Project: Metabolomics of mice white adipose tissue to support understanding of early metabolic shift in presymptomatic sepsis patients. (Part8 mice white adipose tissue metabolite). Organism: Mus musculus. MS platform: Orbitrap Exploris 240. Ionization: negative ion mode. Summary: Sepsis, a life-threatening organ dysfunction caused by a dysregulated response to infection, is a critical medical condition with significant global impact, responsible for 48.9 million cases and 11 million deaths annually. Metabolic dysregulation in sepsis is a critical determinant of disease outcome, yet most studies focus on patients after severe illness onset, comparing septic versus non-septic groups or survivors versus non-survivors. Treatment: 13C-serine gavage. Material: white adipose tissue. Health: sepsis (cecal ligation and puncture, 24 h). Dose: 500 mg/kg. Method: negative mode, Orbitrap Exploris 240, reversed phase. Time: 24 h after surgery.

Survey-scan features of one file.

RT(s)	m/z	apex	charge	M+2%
528	248.922	6.9e4	-	-
528	175.942	6.5e4	-	-
528	141.936	5.7e4	-	-
528	839.141	5.2e4	-	-
529	541.264	3.3e5	1	96
529	539.173	3.0e5	-	-
529	709.467	2.6e5	-	-
529	913.586	2.4e5	1	-
529	560.183	2.3e5	-	-
529	279.164	2.2e5	-	-
529	339.200	2.0e5	-	-
529	203.087	2.0e5	-	-
529	565.239	2.0e5	1	-
529	557.197	1.8e5	-	-
529	554.196	1.4e5	-	-
529	906.541	1.3e5	-	-
529	551.198	1.3e5	-	-
529	945.522	1.2e5	-	-
529	353.200	1.1e5	-	-
529	677.462	1.1e5	-	-
529	217.952	9.9e4	-	-
529	559.200	9.7e4	-	-
529	102.934	9.3e4	-	-
529	755.181	8.8e4	-	-
529	569.306	8.8e4	-	-
529	655.166	8.7e4	1	-
529	102.828	8.3e4	-	-
529	647.133	7.0e4	-	-
529	337.205	6.0e4	-	-
529	344.864	5.1e4	-	-
529	598.239	3.3e5	1	-
529	265.148	3.2e5	-	-
529	110.976	3.1e5	-	-
529	456.304	2.9e5	-	-
529	496.284	2.9e5	1	-
529	737.497	2.7e5	1	-
529	523.289	2.4e5	1	-
529	403.953	2.4e5	-	-
529	91.626	2.3e5	-	-
529	725.149	2.0e5	3	-
529	501.202	1.9e5	1	-
529	609.251	1.8e5	1	-
529	494.229	1.8e5	-	-
529	113.989	1.7e5	-	-
529	555.196	1.6e5	-	-
529	647.206	1.5e5	-	-
529	833.540	1.5e5	-	-
529	572.147	1.3e5	-	-
529	300.920	1.3e5	-	-
529	556.200	1.3e5	-	-
529	469.264	1.3e5	-	-
529	390.906	1.2e5	-	-
529	561.233	1.2e5	-	-
529	530.205	1.2e5	-	-
529	157.931	1.1e5	-	-
529	907.571	9.9e4	-	-
529	509.236	9.4e4	-	-
529	948.482	9.4e4	-	-
529	615.194	8.5e4	-	-
529	669.161	8.4e4	-	-
529	629.220	8.3e4	-	-
529	203.074	8.1e4	-	-
529	133.992	7.6e4	-	-
529	293.179	7.5e4	-	-
529	641.191	6.3e4	-	-
529	189.940	4.8e4	-	-
529	186.934	4.5e4	-	-
529	633.227	4.4e4	-	-
530	527.275	2.1e5	-	-
530	615.268	1.7e5	1	-
530	255.929	1.5e5	-	-
530	936.519	8.5e4	-	-
530	574.144	8.4e4	-	-
530	687.194	7.9e4	-	-
530	495.267	7.1e4	-	-
530	574.225	6.5e4	-	-
530	705.167	6.1e4	-	-
530	803.090	6.1e4	-	-
531	721.487	2.4e5	-	-
531	393.249	1.1e5	-	-
531	761.198	1.1e5	-	-
531	455.188	1.0e5	-	-
531	570.211	8.4e4	-	-
531	677.238	7.8e4	-	-
532	394.152	1.3e5	-	-
532	436.132	1.3e5	-	-
532	445.149	1.0e5	-	-
532	446.162	1.0e5	-	-
532	297.925	4.3e4	-	-
533	377.162	1.0e5	-	-
533	223.901	9.3e4	-	-
534	219.950	8.8e4	-	-
535	624.707	5.0e4	-	-
535	197.902	4.6e4	-	-
536	279.164	2.3e5	-	-
537	544.998	2.5e5	1	25
537	530.025	1.7e5	1	-
537	600.008	1.3e5	-	-
537	511.962	1.1e5	-	-
537	518.041	9.5e4	-	-
537	503.067	8.0e4	-	-
537	519.997	6.6e4	-	-
537	184.856	4.3e4	-	-
537	102.934	7.8e4	-	-
537	426.829	5.3e4	-	-
537	544.818	4.4e4	-	-
538	457.099	1.1e5	-	-
539	379.156	3.1e5	1	-
539	525.087	1.2e5	-	-
539	447.144	1.2e5	1	-
539	396.146	9.8e4	-	-
539	593.074	7.2e4	-	-
539	515.131	6.2e4	-	-
539	327.831	4.6e4	-	-
540	223.901	9.5e4	-	-
540	661.062	6.4e4	-	-
540	293.179	4.8e4	-	-
540	610.810	4.6e4	-	-
540	738.767	4.5e4	-	-
541	231.871	5.0e4	-	-
542	324.835	4.6e4	-	-
544	408.101	2.1e5	-	-
544	398.072	1.4e5	-	-
544	536.300	1.3e5	-	-
544	418.130	1.2e5	-	-
544	400.069	7.2e4	-	-
544	492.167	6.4e4	-	-
544	410.098	6.3e4	-	-
544	431.107	6.0e4	-	-
544	421.078	5.1e4	-	-
544	199.887	4.6e4	-	-
544	489.175	6.5e4	-	-
545	482.138	1.2e5	-	-
545	421.188	7.2e4	-	-
545	417.208	6.9e4	-	-
545	383.221	6.6e4	-	-
545	438.178	6.6e4	-	-
545	738.022	5.3e4	-	-
545	248.922	4.4e4	-	-
545	189.889	4.4e4	-	-
546	495.115	2.6e5	1	39
546	459.139	2.5e5	1	-
546	514.148	1.4e5	-	-
546	550.126	7.6e4	-	-
546	444.166	6.4e4	-	-
546	508.086	6.2e4	-	-
546	434.137	5.2e4	-	-
546	510.083	5.0e4	-	-
546	508.135	4.4e4	-	-
546	94.917	4.3e4	-	-
547	455.188	4.9e4	-	-
548	102.933	6.2e4	-	-
548	443.332	3.2e5	1	-
548	542.249	1.7e5	1	-
548	522.192	7.1e4	-	-
548	524.189	5.4e4	-	-
548	555.226	5.2e4	1	-
548	598.854	4.3e4	-	-
549	532.220	1.8e5	1	32
550	325.907	4.4e4	-	-
551	127.942	5.9e4	-	-
551	271.228	4.9e4	-	-
551	346.863	4.5e4	-	-
552	489.214	1.6e5	1	-
552	624.707	5.0e4	-	-
552	257.920	4.4e4	-	-
552	506.204	1.3e5	-	-
552	557.202	1.3e5	-	-
552	209.919	4.7e4	-	-
554	102.934	8.3e4	-	-
554	141.913	4.4e4	-	-
554	222.901	5.9e4	-	-
556	604.792	5.5e4	-	-
556	564.060	4.5e4	-	-
556	709.990	1.7e5	-	-
556	421.079	1.6e5	1	46
556	373.204	1.4e5	-	-
556	480.103	9.7e4	-	-
556	447.093	9.6e4	-	-
556	418.130	9.1e4	-	-
556	510.133	9.0e4	-	-
556	699.962	8.5e4	-	-
556	431.107	8.4e4	-	-
556	520.162	7.5e4	-	-
556	470.074	7.4e4	-	-
556	436.046	6.0e4	-	-
556	476.089	5.8e4	-	-
556	445.092	5.3e4	-	-
556	701.960	5.2e4	-	-
556	434.049	5.1e4	-	-
556	490.132	4.4e4	-	-
559	619.290	1.5e5	1	-
559	250.145	7.9e4	-	-
559	164.895	4.4e4	-	-
560	371.292	6.4e4	-	-
561	202.929	4.7e4	-	-
561	284.878	4.6e4	-	-
562	323.190	8.5e4	-	-
564	452.923	4.3e4	-	-
565	464.803	4.4e4	-	-
